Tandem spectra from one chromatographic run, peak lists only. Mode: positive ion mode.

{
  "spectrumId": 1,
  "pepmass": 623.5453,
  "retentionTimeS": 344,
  "mz_array": [110.876,155.105,217.103,217.194,256.151,316.199,349.057,458.251,497.255,511.204,567.170,585.286,594.318,621.358],
  "intensity_array": [579,469,439,469,529,449,489,469,439,460,469,479,449,999]
}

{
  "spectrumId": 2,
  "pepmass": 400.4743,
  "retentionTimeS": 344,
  "mz_array": [156.076,195.062,225.032,234.012,238.007,253.758,281.245,325.879,331.687,356.194,358.154,366.657,382.289,384.716],
  "intensity_array": [637,608,695,623,796,666,999,767,608,637,680,594,623,608]
}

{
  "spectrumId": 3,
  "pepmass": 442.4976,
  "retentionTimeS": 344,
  "mz_array": [129.059,221.062,332.137,338.242,340.126,345.716,349.176,352.407,361.157,369.906,383.188,385.177,394.207,439.304],
  "intensity_array": [640,624,921,905,577,718,780,624,702,749,749,656,999,843]
}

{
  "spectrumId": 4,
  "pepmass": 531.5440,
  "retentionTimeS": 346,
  "mz_array": [208.153,219.099,227.123,233.185,235.243,238.213,352.191,363.353,382.277,402.228,470.268,527.784,528.804,529.354],
  "intensity_array": [841,999,714,730,698,841,745,793,777,698,841,904,761,904]
}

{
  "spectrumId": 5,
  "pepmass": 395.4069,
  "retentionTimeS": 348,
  "mz_array": [139.978,249.086,307.981,309.170,311.164,315.150,334.255,350.952,355.263,357.151,379.303,389.210,391.140,393.294],
  "intensity_array": [740,564,740,658,564,540,588,623,599,952,999,588,576,552]
}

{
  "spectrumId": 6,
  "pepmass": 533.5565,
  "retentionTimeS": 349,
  "mz_array": [129.130,133.108,156.058,169.130,245.137,249.146,305.090,381.010,423.665,445.293,448.090,473.328,531.263,531.367],
  "intensity_array": [306,214,250,331,219,285,224,229,260,240,235,255,326,999]
}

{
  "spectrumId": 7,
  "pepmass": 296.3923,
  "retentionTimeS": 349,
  "mz_array": [158.056,160.140,178.025,178.990,182.169,191.037,206.120,225.218,251.179,265.169,282.192,285.181,294.172,294.217],
  "intensity_array": [623,610,623,545,675,714,675,792,636,571,545,636,999,545]
}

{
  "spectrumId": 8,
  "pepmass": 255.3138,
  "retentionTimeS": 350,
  "mz_array": [113.092,122.015,135.002,149.132,164.145,192.998,193.153,197.105,199.164,212.967,219.229,223.079,223.245,242.136],
  "intensity_array": [719,911,771,736,754,911,789,789,736,754,859,859,999,929]
}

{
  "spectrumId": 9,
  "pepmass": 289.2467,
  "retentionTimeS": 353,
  "mz_array": [99.109,108.997,158.996,163.074,193.114,209.053,212.984,219.872,229.014,231.136,233.092,251.164,258.130,273.229],
  "intensity_array": [418,459,479,367,489,479,398,479,418,449,999,449,479,479]
}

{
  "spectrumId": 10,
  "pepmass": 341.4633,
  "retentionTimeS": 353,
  "mz_array": [137.028,148.077,161.133,247.247,268.158,268.223,270.241,275.200,322.208,323.209,324.326,339.209,339.240,339.287],
  "intensity_array": [913,982,793,879,896,809,741,879,947,706,879,827,844,999]
}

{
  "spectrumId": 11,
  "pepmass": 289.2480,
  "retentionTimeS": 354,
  "mz_array": [143.086,143.105,160.134,231.172,233.090,235.006,274.210],
  "intensity_array": [599,122,544,366,999,611,333]
}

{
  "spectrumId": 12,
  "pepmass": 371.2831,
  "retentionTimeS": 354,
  "mz_array": [102.121,122.086,148.061,193.189,196.118,227.061,243.004,253.205,268.188,315.157,327.201,328.202,329.218,355.073],
  "intensity_array": [641,532,510,521,467,565,543,467,489,641,608,999,858,478]
}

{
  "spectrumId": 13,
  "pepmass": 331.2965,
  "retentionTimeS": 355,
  "mz_array": [109.109,160.197,192.131,203.240,217.110,253.215,277.253,289.156,290.160,295.177,296.286,313.185,325.198,329.200],
  "intensity_array": [335,355,369,335,355,757,322,670,463,409,429,999,322,624]
}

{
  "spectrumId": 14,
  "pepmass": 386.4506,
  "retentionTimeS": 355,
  "mz_array": [113.096,139.141,144.100,151.046,173.116,223.141,282.276,311.235,326.304,327.264,328.251,356.195,365.003,384.792],
  "intensity_array": [833,682,783,999,799,716,716,716,766,682,766,916,783,799]
}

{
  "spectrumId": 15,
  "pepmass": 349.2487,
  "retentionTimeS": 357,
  "mz_array": [163.997,197.933,215.179,227.130,228.133,240.278,243.168,253.209,306.253,314.173,329.341,330.208,346.335,347.320],
  "intensity_array": [393,322,275,291,472,448,283,999,346,354,425,330,378,346]
}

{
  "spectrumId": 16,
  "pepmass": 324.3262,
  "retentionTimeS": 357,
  "mz_array": [94.024,165.128,205.079,209.111,216.077,247.231,249.222,267.263,268.269,281.285,285.275,286.284,309.269,310.309],
  "intensity_array": [302,268,315,261,362,302,309,315,248,288,999,375,315,295]
}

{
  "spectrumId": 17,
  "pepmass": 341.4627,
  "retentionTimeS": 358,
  "mz_array": [107.045,203.143,235.171,240.229,241.112,266.330,270.199,279.202,293.211,296.296,303.678,319.720,323.263,339.251],
  "intensity_array": [311,246,344,598,401,270,319,409,368,999,344,491,344,532]
}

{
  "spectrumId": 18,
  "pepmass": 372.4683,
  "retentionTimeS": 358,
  "mz_array": [139.071,146.838,183.134,231.890,253.214,268.263,274.253,281.163,320.297,336.325,337.330,354.337,354.664,370.283],
  "intensity_array": [232,221,256,250,999,383,232,349,226,755,285,244,256,250]
}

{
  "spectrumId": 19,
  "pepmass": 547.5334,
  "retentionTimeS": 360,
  "mz_array": [207.035,232.159,245.142,307.137,361.249,454.202,505.346,521.260,532.293,532.339,539.312,545.307,545.346,545.857],
  "intensity_array": [830,571,610,584,636,584,610,701,584,623,636,986,999,584]
}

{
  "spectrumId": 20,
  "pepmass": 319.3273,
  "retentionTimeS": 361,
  "mz_array": [83.935,95.084,200.111,285.164,290.139,300.285,301.141,301.214,301.245,302.223,303.230,317.107,317.323,317.745],
  "intensity_array": [706,827,637,982,637,741,534,999,689,637,775,672,844,758]
}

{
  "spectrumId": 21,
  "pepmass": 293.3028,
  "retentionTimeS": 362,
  "mz_array": [122.947,140.107,154.160,160.132,161.138,179.035,193.117,201.154,207.135,223.123,250.171,270.028,289.742,291.188],
  "intensity_array": [147,140,104,999,137,110,130,170,134,107,227,140,100,190]
}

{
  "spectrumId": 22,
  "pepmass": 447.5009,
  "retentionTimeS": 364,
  "mz_array": [113.060,140.973,173.079,221.050,260.003,337.226,344.288,352.139,353.432,382.698,387.658,406.174,408.136,426.130],
  "intensity_array": [780,656,671,734,734,624,999,624,812,671,671,640,656,656]
}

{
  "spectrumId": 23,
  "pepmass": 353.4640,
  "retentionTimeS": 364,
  "mz_array": [109.103,165.819,186.043,291.183,296.290,313.182,322.305,331.170,331.195,338.283,338.340,351.292,351.321,351.661],
  "intensity_array": [534,546,534,523,534,859,859,534,534,558,999,558,604,639]
}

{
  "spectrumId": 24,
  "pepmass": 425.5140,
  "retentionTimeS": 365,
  "mz_array": [121.102,182.163,196.879,286.126,299.145,303.962,309.282,315.157,322.308,323.312,339.910,365.140,410.185,423.283],
  "intensity_array": [81,65,72,74,92,99,66,79,999,278,72,88,70,130]
}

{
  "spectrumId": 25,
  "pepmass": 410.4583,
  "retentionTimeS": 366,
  "mz_array": [132.102,155.108,281.223,310.306,311.199,336.142,349.128,350.293,362.679,364.170,371.166,373.190,376.264,405.251],
  "intensity_array": [517,670,506,529,541,494,482,999,494,470,846,588,541,482]
}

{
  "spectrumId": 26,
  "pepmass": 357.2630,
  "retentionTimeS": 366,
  "mz_array": [160.021,165.036,178.070,219.208,241.204,296.107,299.162,310.312,314.196,315.330,338.339,342.300,347.702,355.360],
  "intensity_array": [359,470,504,367,350,367,786,384,538,478,982,999,495,427]
}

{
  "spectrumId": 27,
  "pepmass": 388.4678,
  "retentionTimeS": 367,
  "mz_array": [115.098,132.102,134.099,142.867,167.105,207.133,284.263,297.145,297.289,298.274,329.196,349.177,351.117,358.711],
  "intensity_array": [349,999,339,424,462,339,405,490,396,528,481,556,358,415]
}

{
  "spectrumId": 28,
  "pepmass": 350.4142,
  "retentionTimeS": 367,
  "mz_array": [135.082,145.829,203.009,228.123,235.115,280.933,297.005,307.127,308.663,310.157,319.193,322.310,348.222,348.274],
  "intensity_array": [642,571,628,656,728,599,614,571,642,699,585,999,628,599]
}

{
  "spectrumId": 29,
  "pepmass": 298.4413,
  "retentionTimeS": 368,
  "mz_array": [125.132,140.145,148.031,154.069,238.130,241.885,244.165,245.024,252.278,255.270,256.266,257.243,279.241,282.325],
  "intensity_array": [531,518,632,531,885,531,734,531,645,607,544,999,531,594]
}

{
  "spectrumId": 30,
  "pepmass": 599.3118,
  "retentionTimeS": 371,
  "mz_array": [99.079,128.969,133.083,175.074,181.126,209.105,249.168,293.214,312.834,368.168,407.185,441.264,480.691,597.404],
  "intensity_array": [825,883,710,724,652,666,637,739,999,594,608,681,970,956]
}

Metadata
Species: Homo sapiens
Mass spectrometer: maXis
Study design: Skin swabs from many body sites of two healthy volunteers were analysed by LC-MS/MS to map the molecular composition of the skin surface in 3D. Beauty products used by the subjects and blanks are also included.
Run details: material: skin swab; method: electrospray ionization (positive), C18 reverse phase, maXis Impact; extract: ethanol-water (1:1); clinical group: healthy
Title: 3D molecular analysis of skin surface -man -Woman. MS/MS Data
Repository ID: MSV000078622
